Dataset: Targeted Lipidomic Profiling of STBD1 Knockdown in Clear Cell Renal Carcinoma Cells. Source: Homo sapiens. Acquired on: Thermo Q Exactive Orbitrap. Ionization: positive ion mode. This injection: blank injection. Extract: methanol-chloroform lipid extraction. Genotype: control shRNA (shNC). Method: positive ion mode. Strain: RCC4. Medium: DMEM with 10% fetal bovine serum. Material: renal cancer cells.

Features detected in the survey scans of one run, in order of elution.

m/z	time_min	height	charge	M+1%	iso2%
290.2685	8.11	1.2e5	-	-	-
750.5643	8.11	1.2e5	-	-	-
295.2266	8.11	1.1e5	-	-	-
790.5370	8.11	9.1e4	-	-	-
355.2839	8.11	8.3e4	-	-	-
241.1796	8.11	7.2e4	-	-	-
453.2289	8.13	3.6e5	-	-	-
352.1082	8.13	2.0e5	-	-	-
718.5378	8.16	3.8e5	1	52	-
651.5345	8.16	2.9e5	-	-	-
439.2133	8.16	2.6e5	-	-	-
780.5537	8.16	2.4e5	1	54	-
858.5246	8.16	2.2e5	-	-	-
690.5425	8.16	1.6e5	-	-	-
739.7190	8.18	4.0e5	-	-	-
794.5689	8.18	2.8e5	-	-	-
790.5736	8.18	1.9e5	-	-	-
384.3468	8.18	1.5e5	-	-	-
428.3841	8.18	9.6e4	-	-	-
796.5067	8.21	3.5e5	-	-	-
931.5280	8.21	2.6e5	1	55	-
707.4757	8.21	2.6e5	-	-	-
427.2512	8.21	2.4e5	-	-	-
383.3304	8.21	2.1e5	-	-	-
716.5650	8.21	2.0e5	-	-	-
858.6002	8.21	1.4e5	-	-	-
390.3741	8.21	1.4e5	-	-	-
526.4316	8.21	1.2e5	-	-	-
385.3469	8.21	8.4e4	-	-	-
256.2630	8.21	8.4e4	-	-	-
930.6069	8.23	3.9e5	1	69	-
1026.6932	8.23	2.8e5	-	-	-
540.5348	8.23	2.6e5	-	-	-
820.5858	8.23	1.7e5	-	-	-
223.1688	8.23	8.6e4	-	-	-
517.5320	8.26	2.9e5	-	-	-
729.5908	8.28	3.7e5	-	-	-
609.3251	8.28	1.6e5	-	-	-
751.5722	8.28	1.4e5	1	56	-
1492.1741	8.28	1.3e5	-	-	-
896.6046	8.28	1.3e5	-	-	-
797.5110	8.28	9.1e4	-	-	-
766.5368	8.28	7.0e4	-	-	-
606.5433	8.31	2.7e5	-	-	-
510.4885	8.31	2.6e5	-	-	-
757.5836	8.31	9.6e4	-	-	-
1460.0664	8.31	5.8e4	-	-	-
788.5553	8.34	3.4e5	-	-	-
503.1075	8.34	2.8e5	1	35	-
1486.0818	8.34	1.2e5	1	94	-
281.0510	8.34	1.0e5	-	-	-
253.2159	8.34	7.4e4	-	-	-
789.8032	8.34	6.4e4	-	-	-
235.2053	8.34	6.3e4	-	-	-
816.5066	8.34	6.1e4	-	-	-
229.1431	8.34	6.0e4	-	-	-
255.1950	8.34	5.5e4	-	-	-
413.2661	8.34	5.2e4	-	-	-
230.2476	8.34	5.2e4	-	-	-
439.3822	8.34	4.1e4	-	-	-
483.4082	8.34	3.8e4	-	-	-
280.2347	8.34	3.1e4	-	-	-
812.4932	8.36	2.3e5	1	49	-
1060.5032	8.36	1.2e5	-	-	-
890.5107	8.36	1.2e5	1	45	-
790.6070	8.36	1.1e5	1	53	-
551.5032	8.36	1.0e5	-	-	-
535.5398	8.36	8.0e4	-	-	-
806.4914	8.36	7.6e4	-	-	-
536.7935	8.36	7.2e4	-	-	-
678.5432	8.36	6.4e4	-	-	-
437.1934	8.36	6.4e4	-	-	-
952.4811	8.36	5.4e4	-	-	-
872.5391	8.39	1.3e5	1	57	-
784.5116	8.39	1.3e5	1	66	-
755.0377	8.39	1.1e5	-	-	-
779.5425	8.39	7.8e4	-	-	-
958.4980	8.39	6.5e4	-	-	-
237.1845	8.39	5.5e4	-	-	-
293.2106	8.39	4.9e4	-	-	-
754.6075	8.39	4.4e4	-	-	-
473.2645	8.39	4.3e4	-	-	-
227.1275	8.39	3.4e4	-	-	-
792.5897	8.42	3.5e5	1	63	19
766.4764	8.42	2.1e5	1	49	-
607.3909	8.42	1.8e5	-	-	-
708.5116	8.42	1.6e5	-	-	-
839.5135	8.42	1.4e5	1	58	26
820.5271	8.42	1.0e5	-	-	-
570.4579	8.42	7.9e4	-	-	-
884.6160	8.42	7.9e4	-	-	-
815.5768	8.42	6.9e4	-	-	-
512.4163	8.42	6.0e4	-	-	-
768.0452	8.42	5.2e4	-	-	-
886.5512	8.42	4.8e4	-	-	-
350.2662	8.42	3.7e4	-	-	-
744.4938	8.44	4.0e5	1	51	-
673.5431	8.44	3.2e5	-	-	-
630.4764	8.44	9.4e4	-	-	-
1512.0986	8.44	6.1e4	1	109	-
298.2455	8.44	4.7e4	-	-	-
279.1587	8.44	4.5e4	-	-	-
516.3324	8.44	4.1e4	-	-	-
243.1225	8.44	3.6e4	-	-	-
385.3483	8.44	3.5e4	-	-	-
796.5851	8.47	6.9e4	-	-	-
502.3167	8.47	3.9e4	-	-	-
477.3802	8.47	2.5e4	-	-	-
838.5591	8.50	3.7e5	1	46	-
761.5794	8.50	3.2e5	1	18	-
812.5504	8.50	1.9e5	1	42	-
290.2686	8.50	1.1e5	-	-	-
846.5411	8.50	8.2e4	1	50	-
860.5411	8.50	6.8e4	-	-	-
916.5266	8.50	6.6e4	-	-	-
664.4919	8.50	6.2e4	-	-	-
816.6229	8.50	5.9e4	-	-	-
277.2160	8.50	4.9e4	-	-	-
460.2691	8.50	4.8e4	-	-	-
793.0526	8.50	3.9e4	-	-	-
243.1589	8.50	2.8e4	-	-	-
1480.1186	8.52	3.8e5	1	86	36
864.6408	8.52	3.5e5	1	68	26
1427.1379	8.52	3.0e5	-	-	-
856.5826	8.52	2.6e5	1	58	-
742.5740	8.52	1.7e5	1	43	-
898.5542	8.52	9.1e4	1	59	-
758.4984	8.52	7.9e4	-	-	-
283.1748	8.52	4.9e4	-	-	-
314.2768	8.52	4.1e4	-	-	-
226.1798	8.52	3.9e4	-	-	-
776.5476	8.52	3.7e4	-	-	-
221.1532	8.52	3.4e4	-	-	-
209.1533	8.52	3.0e4	-	-	-
372.3470	8.52	3.0e4	-	-	-
281.2107	8.52	2.6e4	-	-	-
795.5600	8.55	2.3e5	1	40	-
492.5500	8.55	1.3e5	-	-	-
785.5313	8.55	7.6e4	-	-	-
395.4050	8.55	4.2e4	-	-	-
263.2364	8.55	3.1e4	-	-	-
233.1896	8.55	2.9e4	-	-	-
790.5750	8.58	3.8e5	1	58	-
743.5453	8.58	1.9e5	-	-	-
863.5475	8.58	7.5e4	-	-	-
241.2157	8.58	4.2e4	-	-	-
527.4347	8.58	2.6e4	-	-	-
796.5278	8.60	3.7e5	1	42	19
838.5106	8.60	1.5e5	-	-	-
810.5273	8.60	1.2e5	1	60	-
861.6197	8.60	8.4e4	-	-	-
832.5078	8.60	6.2e4	-	-	-
817.6257	8.60	4.6e4	-	-	-
790.8059	8.60	4.5e4	-	-	-
276.1956	8.60	2.2e4	-	-	-
900.5081	8.60	2.0e4	-	-	-
404.5883	8.63	8.6e4	-	-	-
338.0923	8.63	6.8e4	-	-	-
712.4891	8.63	6.8e4	-	-	-
746.5095	8.63	6.4e4	-	-	-
252.2035	8.63	4.8e4	-	-	-
734.4708	8.63	4.1e4	-	-	-
313.2369	8.63	4.0e4	-	-	-
278.8927	8.63	3.5e4	-	-	-
284.2944	8.63	3.2e4	-	-	-
724.5275	8.66	3.7e5	1	48	12
906.6065	8.66	3.5e5	1	45	17
911.5621	8.66	3.5e5	1	38	18
889.5804	8.66	3.4e5	1	58	16
591.5350	8.66	1.2e5	-	-	-
584.5424	8.66	9.9e4	-	-	-
539.5352	8.66	8.8e4	-	-	-
407.3327	8.66	5.6e4	-	-	-
271.2265	8.66	5.6e4	-	-	-
781.0535	8.66	5.4e4	-	-	-
350.2664	8.66	5.0e4	-	-	-
842.5190	8.66	4.7e4	-	-	-
227.1273	8.66	4.5e4	-	-	-
265.2157	8.66	3.9e4	-	-	-
821.5885	8.66	3.2e4	-	-	-
283.2629	8.66	3.2e4	-	-	-
264.1955	8.66	3.1e4	-	-	-
245.1380	8.66	3.0e4	-	-	-
684.2036	8.66	3.0e4	-	-	-
239.2003	8.66	2.6e4	-	-	-
207.1740	8.66	2.1e4	-	-	-
933.5460	8.68	1.5e5	1	79	-
1078.6537	8.68	8.2e4	-	-	-
518.5665	8.68	7.0e4	-	-	-
762.5013	8.68	5.2e4	-	-	-
777.5646	8.68	5.2e4	-	-	-
279.1588	8.68	5.1e4	-	-	-
250.1775	8.68	4.6e4	-	-	-
882.5982	8.68	3.6e4	-	-	-
722.4324	8.68	3.5e4	-	-	-
851.5617	8.68	3.1e4	-	-	-
237.2208	8.68	3.1e4	-	-	-
239.1637	8.68	2.9e4	-	-	-
432.2379	8.68	2.8e4	-	-	-
362.9262	8.68	2.4e4	-	-	-
377.3257	8.68	2.4e4	-	-	-
717.5904	8.71	2.2e5	1	46	-
739.5719	8.71	1.4e5	1	38	-
816.5886	8.71	1.1e5	-	-	-
288.9217	8.71	1.1e5	-	-	-
864.5254	8.71	1.1e5	-	-	-
865.5291	8.71	1.0e5	1	58	-
656.6189	8.71	9.3e4	-	-	-
823.5452	8.71	8.7e4	1	59	-
842.6317	8.71	5.8e4	-	-	-
342.3084	8.71	5.2e4	-	-	-
942.5425	8.71	4.6e4	-	-	-
618.5540	8.71	3.0e4	-	-	-
424.8968	8.71	2.3e4	-	-	-
275.2770	8.71	2.3e4	-	-	-
643.2929	8.74	3.6e5	1	35	-
874.5549	8.74	3.5e5	1	55	20
417.1591	8.74	2.7e5	-	-	-
659.2666	8.74	1.8e5	-	-	-
738.5048	8.74	1.6e5	1	48	-
512.5042	8.74	1.5e5	-	-	-
760.4875	8.74	9.4e4	-	-	-
226.9511	8.74	7.9e4	-	-	-
891.5466	8.74	6.1e4	1	51	-
575.5036	8.74	6.1e4	-	-	-
708.2639	8.74	5.9e4	-	-	-
294.9515	8.74	4.1e4	-	-	-
220.9341	8.74	2.4e4	-	-	-
712.5247	8.76	1.5e5	-	-	-
799.5468	8.76	4.3e4	-	-	-
1151.3969	8.84	3.6e5	-	-	-
1181.3798	8.84	3.1e5	-	-	-
1596.1881	8.84	2.2e5	-	-	-
860.6172	8.84	2.2e5	-	-	-
1527.1957	8.87	3.5e5	-	-	-
1181.8772	8.87	1.8e5	-	-	-
814.5641	8.89	4.1e5	1	55	-
1500.1798	8.89	3.9e5	-	-	-
1538.1953	8.89	3.6e5	-	-	-
1185.8921	8.89	2.7e5	2	107	-
834.5572	8.89	2.0e5	-	-	-
341.3047	8.89	1.8e5	-	-	-
1148.8848	8.89	1.8e5	2	113	-
339.2891	8.89	1.5e5	-	-	-
612.5923	8.92	2.6e5	-	-	-
861.6215	8.92	1.6e5	-	-	-
228.1953	8.92	9.3e4	-	-	-
775.5391	8.94	3.0e5	-	-	-
1180.8800	8.94	1.6e5	-	-	-
1477.1781	8.97	4.0e5	1	125	-
655.5670	8.97	2.2e5	-	-	-
811.6649	8.97	2.0e5	1	43	-
835.5534	8.97	1.7e5	-	-	-
755.5459	8.97	1.4e5	-	-	-
860.5726	8.99	2.6e5	-	-	-
889.5788	8.99	1.3e5	-	-	-
836.5422	8.99	1.2e5	-	-	-
906.6076	8.99	1.1e5	-	-	-
738.5399	8.99	1.1e5	-	-	-
424.4510	8.99	7.6e4	-	-	-
837.5649	8.99	5.8e4	-	-	-
912.5741	9.02	1.6e5	-	-	-
822.5997	9.02	1.4e5	1	60	-
781.6455	9.02	1.4e5	-	-	-
551.5144	9.02	1.0e5	-	-	-
1047.5476	9.02	4.7e4	-	-	-
233.1897	9.02	4.2e4	-	-	-
241.2158	9.02	3.8e4	-	-	-
408.3686	9.02	3.0e4	-	-	-
788.5183	9.05	1.8e5	1	59	-
862.5524	9.05	1.3e5	1	49	-
703.5740	9.05	8.5e4	-	-	-
979.5586	9.05	6.9e4	-	-	-
286.2375	9.05	6.8e4	-	-	-
437.1936	9.05	5.9e4	-	-	-
810.5399	9.05	5.7e4	-	-	-
901.5396	9.05	4.3e4	-	-	-
537.5235	9.05	4.3e4	-	-	-
579.5352	9.07	3.4e5	1	41	-
839.5650	9.07	8.5e4	-	-	-
900.5698	9.07	4.7e4	-	-	-
571.4610	9.07	4.4e4	-	-	-
681.5822	9.10	7.8e4	-	-	-
644.4940	9.10	2.4e4	-	-	-
265.0032	9.10	2.2e4	-	-	-
736.5703	9.13	3.2e5	1	45	-
776.5590	9.13	1.4e5	-	-	-
452.3947	9.13	5.6e4	-	-	-
258.2790	9.13	2.2e4	-	-	-
352.3206	9.13	2.1e4	-	-	-
202.1072	9.13	1.8e4	-	-	-
742.5729	9.15	3.0e5	1	47	-
755.5304	9.15	2.9e5	1	56	18
710.5604	9.15	2.1e5	-	-	-
570.5470	9.15	2.1e5	1	49	-
1508.1382	9.15	9.2e4	1	65	-
719.6058	9.15	9.1e4	1	63	-
764.5574	9.15	8.7e4	1	52	-
823.5140	9.15	7.3e4	-	-	-
790.8063	9.15	3.8e4	-	-	-
239.2003	9.15	2.0e4	-	-	-
704.5228	9.18	1.2e5	1	39	-
741.5890	9.18	5.4e4	-	-	-
808.5443	9.18	5.3e4	-	-	-
239.1485	9.18	4.7e4	-	-	-
1045.5192	9.18	4.3e4	-	-	-
299.2215	9.18	4.1e4	-	-	-
884.5752	9.18	3.6e4	-	-	-
226.1798	9.18	3.4e4	-	-	-
228.1047	9.18	2.9e4	-	-	-
239.1638	9.18	2.4e4	-	-	-
791.2767	9.18	2.3e4	-	-	-
220.9343	9.18	2.3e4	-	-	-
909.5448	9.21	3.7e5	1	45	-
674.5123	9.21	3.3e5	1	42	-
406.3292	9.21	1.9e5	-	-	-
767.6285	9.21	1.0e5	1	28	-
977.5314	9.21	9.4e4	1	52	-
583.5090	9.21	8.7e4	-	-	-
290.2687	9.21	8.0e4	-	-	-
696.4935	9.21	6.2e4	-	-	-
1521.1009	9.21	6.1e4	1	93	-
460.2696	9.21	5.2e4	-	-	-
903.5301	9.21	4.9e4	1	50	-
313.2369	9.21	4.0e4	-	-	-
1589.0968	9.21	3.9e4	-	-	-
904.4675	9.21	3.5e4	-	-	-
361.2736	9.21	3.4e4	-	-	-
910.6331	9.21	2.9e4	-	-	-
279.1588	9.21	2.8e4	-	-	-
440.2165	9.21	2.8e4	-	-	-
281.1742	9.21	2.1e4	-	-	-
251.1638	9.21	1.9e4	-	-	-
768.4932	9.24	3.2e5	1	46	-
820.6216	9.24	2.5e5	1	55	12
799.6041	9.24	1.7e5	1	34	-
476.3293	9.24	1.5e5	-	-	-
597.6297	9.24	1.4e5	-	-	-
836.4804	9.24	9.5e4	1	39	-
554.5871	9.24	8.7e4	-	-	-
842.6062	9.24	7.7e4	-	-	-
484.2822	9.24	5.2e4	-	-	-
825.6482	9.24	5.0e4	-	-	-
826.4512	9.24	4.1e4	-	-	-
502.2929	9.24	4.0e4	-	-	-
474.2852	9.24	4.0e4	-	-	-
502.3164	9.24	3.7e4	-	-	-
364.2609	9.24	3.2e4	-	-	-
488.3009	9.24	2.9e4	-	-	-
309.2057	9.24	2.7e4	-	-	-
275.2774	9.24	2.6e4	-	-	-
358.3678	9.24	2.5e4	-	-	-
685.2038	9.24	2.0e4	-	-	-
912.6392	9.26	1.7e5	-	-	-
860.6150	9.26	1.4e5	1	54	-
352.1082	9.26	1.0e5	-	-	-
538.5926	9.26	9.9e4	-	-	-
890.6563	9.26	9.4e4	-	-	-
862.4950	9.26	8.0e4	-	-	-
643.5666	9.26	6.5e4	-	-	-
762.5429	9.26	5.4e4	-	-	-
924.5699	9.26	5.3e4	-	-	-
872.5576	9.26	5.2e4	1	64	-
338.0923	9.26	5.1e4	-	-	-
459.2490	9.26	4.0e4	-	-	-
425.1972	9.26	3.9e4	-	-	-
790.5364	9.26	3.5e4	-	-	-
516.3327	9.26	3.5e4	-	-	-
429.4051	9.26	2.7e4	-	-	-
546.4004	9.26	2.0e4	-	-	-
272.2582	9.26	1.8e4	-	-	-
730.5388	9.29	2.7e5	1	44	-
794.5082	9.29	2.7e5	1	50	12
522.5976	9.29	1.8e5	1	34	-
439.2131	9.29	1.4e5	-	-	-
294.9516	9.29	4.3e4	-	-	-
350.2664	9.29	4.2e4	-	-	-
609.5249	9.29	4.1e4	-	-	-
930.4819	9.29	3.8e4	-	-	-
851.6645	9.29	3.4e4	-	-	-
835.5607	9.29	3.1e4	-	-	-
555.5452	9.32	1.7e5	-	-	-
533.5639	9.32	1.5e5	-	-	-
554.5521	9.32	1.0e5	-	-	-
288.9217	9.32	8.0e4	-	-	-
413.2662	9.32	6.4e4	-	-	-
230.2476	9.32	5.1e4	-	-	-
752.5195	9.32	3.3e4	-	-	-
753.5223	9.32	2.6e4	-	-	-
285.2422	9.32	2.2e4	-	-	-
300.2532	9.32	1.9e4	-	-	-
776.5591	9.34	2.2e5	-	-	-
592.5665	9.34	1.3e5	1	33	-
913.5777	9.34	1.3e5	1	43	-
908.6232	9.34	1.1e5	-	-	-
226.9512	9.34	6.5e4	-	-	-
839.6265	9.34	5.5e4	-	-	-
407.3326	9.34	5.3e4	-	-	-
684.2032	9.34	3.1e4	-	-	-
820.5229	9.34	3.0e4	-	-	-
